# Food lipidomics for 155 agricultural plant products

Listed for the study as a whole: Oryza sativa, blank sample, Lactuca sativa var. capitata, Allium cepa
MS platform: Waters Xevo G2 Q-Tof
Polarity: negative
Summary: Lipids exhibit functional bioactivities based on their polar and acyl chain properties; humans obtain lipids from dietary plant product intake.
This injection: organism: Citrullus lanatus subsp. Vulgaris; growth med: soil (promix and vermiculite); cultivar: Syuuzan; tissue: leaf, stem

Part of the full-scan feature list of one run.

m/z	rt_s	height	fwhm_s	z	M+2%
712.6497	367	3.6e3	5	1	-
729.6355	367	1.5e3	6	1	21
702.6196	368	1.5e3	4	-	-
869.5624	368	8.7e3	5	1	26
851.6383	370	7.9e2	4	-	-
1003.7493	371	5.1e3	5	1	26
765.6160	371	1.4e3	13	1	-
871.6573	371	7.8e2	4	1	-
859.6690	371	6.8e3	5	1	22
849.6449	371	1.2e3	6	-	-
754.6605	372	8.3e3	5	1	11
744.6295	372	4.8e3	5	1	45
868.6367	372	2.2e3	6	-	-
771.6479	373	4.6e3	5	1	13
708.6525	373	3.2e3	5	1	14
724.6534	373	1.4e3	3	-	-
761.5891	373	1.0e3	4	1	-
764.6115	373	1.7e3	4	-	-
109.0389	374	8.2e2	4	-	-
806.6172	374	8.0e2	5	-	-
795.6350	376	2.3e3	4	1	25
1029.7643	376	1.8e3	5	1	-
748.6249	376	1.3e3	3	-	-
934.7191	376	9.5e2	4	1	-
749.6207	376	1.7e3	3	-	-
944.7426	376	1.1e3	4	1	-
1101.7729	376	1.1e3	4	-	-
852.6527	377	2.4e3	6	-	-
796.6367	377	1.2e3	5	1	-
1102.7780	377	9.3e2	3	-	-
841.6542	377	1.3e3	7	-	-
869.5749	377	1.1e3	3	-	-
1101.7576	377	9.6e2	2	-	-
885.6828	378	2.3e3	8	1	18
853.6532	378	1.4e3	6	-	-
840.6506	379	2.4e3	5	-	-
451.4530	381	1.3e4	5	1	7
197.8084	381	1.0e3	6	-	-
195.8111	381	9.0e2	6	-	-
176.8412	381	1.1e3	5	-	-
1057.7622	381	8.6e2	6	1	-
523.5087	384	1.3e3	4	1	-
669.4483	384	1.2e3	12	1	-
773.6626	384	7.8e2	4	-	-
1441.9187	384	1.2e3	9	1	55
756.6721	384	9.5e2	4	-	-
755.6508	386	1.1e3	5	-	-
756.6621	386	9.4e2	2	-	-
1006.7596	386	2.3e3	3	1	11
758.6437	386	1.0e3	4	1	-
180.8399	386	7.9e2	27	-	-
1005.7630	386	3.1e3	5	1	35
728.6364	386	9.3e2	3	-	-
785.6592	387	8.8e2	4	-	-
738.6615	387	2.8e3	5	1	-
768.6727	387	1.5e3	5	1	-
785.6672	387	9.3e2	4	-	-
555.4801	388	7.3e3	5	1	10
669.4482	390	8.2e2	4	-	-
885.6858	391	1.7e3	4	1	-
671.4621	391	8.7e2	3	-	-
937.5363	392	9.5e2	2	-	-
854.6661	392	4.4e3	6	1	-
671.4724	392	8.1e2	3	-	-
180.8399	393	8.7e2	2	-	-
856.6692	393	8.7e2	5	-	-
669.4516	394	1.0e3	8	-	-
197.8087	394	9.6e2	9	-	-
1032.7822	395	1.4e3	4	1	-
109.0401	395	1.0e3	6	-	-
1031.7795	396	2.0e3	5	-	-
1443.9486	396	1.6e3	2	-	-
465.4690	397	2.5e3	5	1	-
1443.9359	397	1.5e3	9	-	-
757.6674	397	8.4e2	2	-	-
740.6791	397	1.1e3	4	-	-
1444.9350	399	1.4e3	6	-	-
904.6897	399	1.0e3	3	1	-
180.8398	399	8.3e2	15	-	-
887.6998	400	3.3e3	4	1	29
877.6698	400	8.6e2	4	-	-
782.6892	402	1.3e3	3	-	-
176.8432	403	1.3e3	18	-	-
1129.8005	403	1.1e3	4	-	-
896.6588	404	8.3e2	1	-	-
1130.8087	404	9.7e2	4	-	-
880.6800	405	1.2e3	6	-	-
881.6842	406	9.7e2	3	-	-
868.6813	407	1.4e3	7	-	-
869.6906	408	1.0e3	6	1	-
669.4534	409	1.1e3	15	-	-
1033.7967	410	1.1e3	4	1	37
195.8102	410	9.0e2	7	-	-
176.8450	412	1.2e3	6	-	-
479.4841	413	2.7e4	5	1	7
1445.9438	413	1.0e3	8	1	-
178.8420	414	2.1e3	46	-	-
197.8075	414	1.4e3	10	-	-
862.6187	416	2.5e3	4	1	-
583.5085	418	9.6e2	3	-	-
1446.9711	418	8.1e2	3	-	-
195.8120	419	7.8e2	3	-	-
883.7007	420	1.0e3	2	-	-
882.6949	422	2.5e3	6	-	-
100.9333	422	1.5e3	73	-	-
109.0380	424	8.0e2	7	-	-
197.8079	427	1.1e3	13	-	-
494.5003	428	1.2e3	4	1	-
493.4997	428	3.7e3	4	-	-
680.5559	430	2.0e3	4	1	22
681.5522	430	1.0e3	4	1	-
795.6365	430	9.0e2	3	1	-
180.8400	431	9.5e2	5	-	-
671.4667	431	8.8e2	2	-	-
669.4511	432	1.2e3	17	1	-
671.4730	433	8.5e2	3	-	-
158.9750	436	1.5e3	30	-	-
507.5160	443	1.5e4	5	1	7
197.8098	445	1.1e3	6	-	-
195.8103	449	8.9e2	6	-	-
197.8090	449	1.5e3	5	-	-
199.8057	449	8.5e2	4	-	-
109.0376	452	8.1e2	2	-	-
943.7631	452	9.2e2	4	1	-
176.8438	453	1.4e3	28	-	-
669.4485	453	1.0e3	16	-	-
199.8025	455	8.6e2	2	-	-
195.8102	455	8.4e2	3	-	-
195.8127	457	8.3e2	3	-	-
521.5314	457	2.0e3	3	-	-
180.8374	457	8.0e2	4	-	-
671.4621	458	1.3e3	3	-	-
522.5305	458	1.0e3	3	-	-
669.4503	458	1.8e3	6	1	-
521.5288	459	1.6e3	2	-	-
158.9745	460	1.1e3	2	-	-
180.8400	460	8.0e2	29	-	-
178.8423	465	1.8e3	32	-	-
671.4666	466	7.9e2	5	-	-
158.9755	467	1.7e3	9	-	-
669.4502	469	1.4e3	10	-	-
535.5460	471	6.3e3	5	-	-
748.6162	472	1.3e4	7	1	15
747.6075	472	2.7e3	4	-	-
195.8104	473	8.0e2	4	-	-
176.8452	479	9.8e2	3	-	-
197.8068	480	8.5e2	9	-	-
197.8100	481	9.0e2	6	-	-
671.4664	483	9.5e2	15	-	-
180.8400	483	9.3e2	18	-	-
176.8428	484	1.0e3	11	-	-
197.8094	486	8.2e2	3	-	-
748.6087	490	8.2e2	2	-	-
180.8393	493	8.2e2	10	-	-
197.8083	495	1.3e3	6	-	-
176.8425	499	1.5e3	4	-	-
195.8102	499	8.2e2	5	-	-
180.8401	500	8.1e2	12	-	-
109.0396	500	9.2e2	4	-	-
563.5784	501	3.1e3	5	-	-
564.5797	502	1.1e3	5	-	-
100.9335	511	1.5e3	41	-	-
158.9752	513	1.4e3	26	-	-
669.4516	514	1.3e3	23	-	-
671.4667	514	9.9e2	3	-	-
197.8087	518	8.4e2	9	-	-
195.8153	519	8.4e2	2	-	-
180.8389	521	9.5e2	20	-	-
176.8432	522	1.5e3	14	-	-
109.0403	523	1.1e3	4	-	-
180.8416	524	1.2e3	3	-	-
158.9778	525	9.5e2	2	-	-
671.4654	525	1.5e3	3	-	-
158.9751	526	1.3e3	3	-	-
158.9773	530	1.1e3	2	-	-
197.8095	530	1.0e3	2	-	-
158.9751	530	1.1e3	6	-	-
195.8113	531	7.9e2	6	-	-
671.4601	531	8.3e2	2	-	-
591.6195	531	1.3e3	2	-	-
592.6134	532	8.2e2	3	1	-
195.8081	532	8.2e2	3	-	-
178.8419	533	1.9e3	80	-	-
669.4513	535	9.3e2	3	-	-
197.8059	541	8.5e2	6	-	-
299.2000	542	8.6e2	5	-	-
669.4563	544	9.8e2	7	-	-
180.8414	544	8.2e2	7	-	-
669.4475	546	9.7e2	3	1	-
158.9749	546	1.3e3	13	-	-
180.8401	551	8.3e2	5	-	-
109.0403	552	1.4e3	4	-	-
195.8091	554	7.8e2	4	-	-
176.8433	554	1.2e3	34	-	-
974.8102	556	1.2e3	5	-	-
299.2014	559	8.5e2	8	-	-
180.8408	560	9.6e2	2	-	-
197.8073	560	9.4e2	11	-	-
671.4672	561	9.9e2	6	-	-
669.4525	561	1.1e3	5	-	-
975.8164	562	1.0e3	9	-	-
180.8396	562	7.8e2	14	-	-
693.4338	562	8.5e2	2	-	-
669.4535	565	1.1e3	3	-	-
178.8416	566	2.1e3	26	-	-
669.4493	572	8.7e2	3	-	-
669.4576	574	8.2e2	3	-	-
180.8393	578	1.3e3	2	-	-
669.4507	578	1.3e3	5	-	-
176.8455	582	1.0e3	2	-	-
176.8432	584	1.2e3	14	-	-
178.8428	584	2.1e3	31	-	-
197.8087	584	7.9e2	8	-	-
1002.8448	588	1.0e3	6	1	-
299.2018	589	7.8e2	1	-	-
669.4513	591	9.4e2	5	-	-
937.5335	593	1.3e3	2	-	-
158.9755	595	1.1e3	7	-	-
671.4649	596	8.8e2	3	-	-
180.8392	598	7.8e2	5	-	-
669.4493	600	1.0e3	6	1	-
176.8438	603	1.4e3	24	-	-
671.4637	608	9.2e2	4	-	-
178.8412	610	1.6e3	3	-	-
669.4541	616	9.7e2	4	-	-
158.9765	618	1.3e3	13	-	-
671.4680	622	8.3e2	3	-	-
180.8383	624	1.2e3	2	-	-
176.8439	626	1.3e3	18	-	-
100.9344	627	1.2e3	37	1	-
180.8402	639	8.9e2	7	-	-
158.9789	645	1.3e3	3	-	-
109.0410	646	1.1e3	6	-	-
693.4439	646	8.9e2	2	-	-
176.8449	646	1.3e3	20	-	-
669.4492	650	9.6e2	19	-	-
180.8411	655	8.7e2	8	-	-
669.4521	658	1.1e3	11	-	-
176.8439	659	1.2e3	13	-	-
937.5362	668	1.3e3	3	1	38
178.8429	670	2.4e3	68	-	-
158.9754	672	1.3e3	5	1	-
180.8390	673	9.8e2	6	-	-
176.8443	675	1.3e3	15	-	-
937.5317	675	1.6e3	3	1	31
100.9340	678	1.3e3	34	-	-
937.5400	681	1.8e3	2	1	31
158.9727	685	8.0e2	2	-	-
158.9782	686	9.8e2	2	-	-
176.8431	687	1.4e3	16	-	-
671.4702	688	7.8e2	2	-	-
100.9322	690	8.3e2	3	-	-
669.4510	690	8.3e2	3	1	-
100.9334	690	9.9e2	12	-	-
320.7143	694	7.9e2	1	-	-
180.8399	694	9.3e2	8	-	-
158.9747	695	9.5e2	10	-	-
176.8442	695	1.6e3	16	-	-
669.4492	697	8.2e2	10	-	-
109.0402	700	1.0e3	4	-	-
158.9763	701	9.3e2	4	-	-
100.9339	706	8.7e2	13	-	-
669.4541	706	7.8e2	5	-	-
180.8401	708	1.1e3	6	-	-
176.8442	710	1.1e3	21	-	-
109.0403	714	9.0e2	3	-	-
178.8427	720	2.0e3	18	-	-
669.4526	723	9.3e2	17	-	-
176.8467	723	9.8e2	2	-	-
299.2039	723	9.0e2	4	-	-
693.4558	724	7.8e2	2	-	-
158.9766	726	1.2e3	3	-	-
669.4484	731	8.1e2	8	-	-
180.8410	732	9.8e2	15	-	-
176.8418	733	9.5e2	3	-	-
100.9341	735	9.7e2	15	-	-
669.4470	737	1.3e3	12	-	-
176.8441	737	1.4e3	28	-	-
671.4647	738	8.4e2	5	-	-
197.8109	742	8.6e2	2	-	-
158.9755	742	9.9e2	12	-	-
158.9770	754	1.0e3	3	-	-
180.8404	755	1.3e3	33	-	-
158.9763	757	9.1e2	5	-	-
100.9341	758	9.3e2	14	-	-
146.9664	761	7.8e2	2	-	-
693.4560	761	7.8e2	2	-	-
671.4590	761	9.8e2	6	-	-
109.0409	762	1.0e3	2	-	-
670.4581	763	8.0e2	2	-	-
669.4488	765	1.1e3	8	-	-
158.9757	768	8.4e2	4	-	-
176.8439	769	1.5e3	18	-	-
671.4677	769	8.3e2	2	1	-
693.4494	770	8.0e2	11	-	-
669.4519	771	1.5e3	9	-	-
174.9551	777	8.0e2	5	-	-
176.8437	781	1.5e3	10	-	-
178.8427	781	2.4e3	52	-	-
176.8439	790	1.1e3	5	-	-
176.8444	794	9.9e2	11	-	-
180.8382	797	9.0e2	3	-	-
109.0411	800	8.1e2	7	-	-
176.8431	805	9.7e2	6	-	-
109.0389	806	8.2e2	2	-	-
178.8424	820	1.4e3	22	-	-
176.8417	826	8.9e2	2	-	-
109.0408	827	8.0e2	6	-	-
197.8100	828	8.0e2	5	-	-
219.8460	829	7.9e2	3	-	-
178.8419	831	1.5e3	24	-	-
176.8427	835	9.7e2	5	-	-
219.8466	837	8.4e2	12	-	-
180.8420	851	7.9e2	7	-	-
176.8424	852	1.1e3	11	-	-
176.8455	853	8.0e2	2	-	-
219.8457	854	8.0e2	16	-	-
180.8396	857	8.0e2	10	-	-
197.8070	863	8.6e2	3	-	-
